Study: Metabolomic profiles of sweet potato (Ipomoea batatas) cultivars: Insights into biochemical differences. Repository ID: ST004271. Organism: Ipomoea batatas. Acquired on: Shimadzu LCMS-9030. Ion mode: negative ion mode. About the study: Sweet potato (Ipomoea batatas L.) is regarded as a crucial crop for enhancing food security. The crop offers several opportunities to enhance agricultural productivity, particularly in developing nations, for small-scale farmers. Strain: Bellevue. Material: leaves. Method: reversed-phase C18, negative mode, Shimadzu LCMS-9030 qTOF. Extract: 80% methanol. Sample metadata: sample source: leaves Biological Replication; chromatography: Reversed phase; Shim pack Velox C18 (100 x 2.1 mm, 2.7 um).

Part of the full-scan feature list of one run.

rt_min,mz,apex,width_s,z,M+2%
5.44,307.192,8.6e2,7,-,-
5.45,448.243,2.7e3,6,-,-
5.45,469.222,9.4e2,7,-,-
5.51,360.276,9.6e2,6,-,-
5.52,326.206,1.2e3,5,-,-
5.52,505.282,1.2e3,5,-,-
5.52,387.287,9.2e2,6,-,-
5.54,112.985,8.7e2,13,-,-
5.55,429.250,8.8e2,5,-,-
5.56,471.260,1.1e3,5,-,-
5.57,429.250,8.8e2,5,-,-
5.60,448.138,9.7e2,7,-,-
5.61,693.336,1.4e3,5,-,-
5.61,447.135,3.2e3,7,-,-
5.65,575.309,8.1e2,5,-,-
5.67,311.223,9.3e2,6,-,-
5.67,463.202,1.7e3,7,-,-
5.68,651.247,9.7e2,6,-,-
5.68,360.276,1.2e3,4,-,-
5.69,233.155,1.5e3,6,-,-
5.72,291.197,1.8e3,5,-,-
5.75,221.155,1.3e3,5,-,-
5.75,578.311,8.1e2,6,-,-
5.76,429.250,1.1e3,6,-,-
5.76,471.261,2.2e3,5,-,-
5.77,112.985,8.2e2,30,-,-
5.79,431.245,2.7e3,5,1,-
5.79,433.260,1.4e3,5,-,-
5.81,577.361,8.5e2,5,-,-
5.84,461.232,1.9e3,12,-,-
5.90,707.352,1.9e3,5,1,-
5.91,315.254,1.4e3,5,-,-
5.94,695.351,1.1e3,6,-,-
5.94,269.131,1.3e3,7,-,-
5.94,353.179,9.9e2,13,-,-
5.97,126.905,1.3e3,19,-,-
5.97,673.217,2.2e3,5,-,-
5.98,353.088,9.3e2,9,-,-
5.99,132.923,9.0e2,9,-,-
5.99,674.220,1.2e3,6,1,-
5.99,429.188,9.3e2,5,-,-
6.00,393.138,9.7e2,5,-,-
6.00,275.202,8.4e2,5,-,-
6.01,361.200,3.2e3,5,-,-
6.01,741.148,1.3e3,5,1,-
6.01,531.282,1.5e3,6,-,-
6.02,144.923,8.6e2,12,-,-
6.03,708.355,8.6e2,5,-,-
6.04,291.197,1.8e3,6,-,-
6.04,707.351,2.2e3,6,-,-
6.04,549.238,8.8e2,10,-,-
6.04,673.346,8.7e2,7,-,-
6.05,529.247,1.2e3,6,-,-
6.06,696.356,8.2e2,3,-,-
6.07,695.351,1.5e3,5,-,-
6.10,250.145,2.4e3,5,-,-
6.10,571.258,1.0e3,5,-,-
6.10,627.211,1.5e3,5,-,-
6.12,628.214,8.8e2,5,1,-
6.12,263.165,1.0e3,4,-,-
6.13,315.254,1.3e3,6,-,-
6.13,355.195,8.1e2,11,-,-
6.15,341.180,9.5e2,4,-,-
6.15,447.253,8.4e2,4,-,-
6.15,883.420,8.1e2,12,-,-
6.16,461.232,1.0e3,5,-,-
6.17,545.298,1.8e3,2,1,-
6.17,547.269,1.2e3,2,-,-
6.18,463.248,1.2e3,11,-,-
6.18,722.225,3.0e3,2,-,-
6.18,722.702,1.4e3,1,-,-
6.18,733.239,1.3e3,5,1,-
6.18,819.184,1.0e3,3,1,-
6.19,721.743,2.1e3,1,-,-
6.20,724.007,2.0e3,3,-,-
6.20,792.363,1.0e3,17,-,-
6.20,724.948,9.3e2,14,-,-
6.21,722.093,3.3e3,5,-,-
6.21,765.393,2.2e3,14,-,-
6.21,793.438,1.5e3,1,-,-
6.21,724.038,1.4e3,5,-,-
6.21,808.488,1.2e3,2,-,-
6.21,675.947,9.6e2,2,-,-
6.21,721.799,2.9e3,5,-,-
6.21,722.842,2.6e3,6,-,-
6.21,722.780,2.4e3,5,-,-
6.21,723.481,2.0e3,8,-,-
6.21,808.451,1.6e3,3,-,-
6.21,779.284,1.6e3,17,1,-
6.21,723.972,1.5e3,3,-,-
6.21,724.102,1.3e3,2,-,-
6.21,675.621,1.2e3,1,-,-
6.21,740.363,9.3e2,6,-,-
6.21,723.003,3.1e3,6,-,-
6.21,678.371,2.6e3,7,-,-
6.21,722.748,2.4e3,3,-,-
6.21,722.876,2.3e3,6,-,-
6.21,808.472,2.3e3,2,-,-
6.21,397.047,1.7e3,4,-,-
6.22,721.648,3.2e3,4,-,-
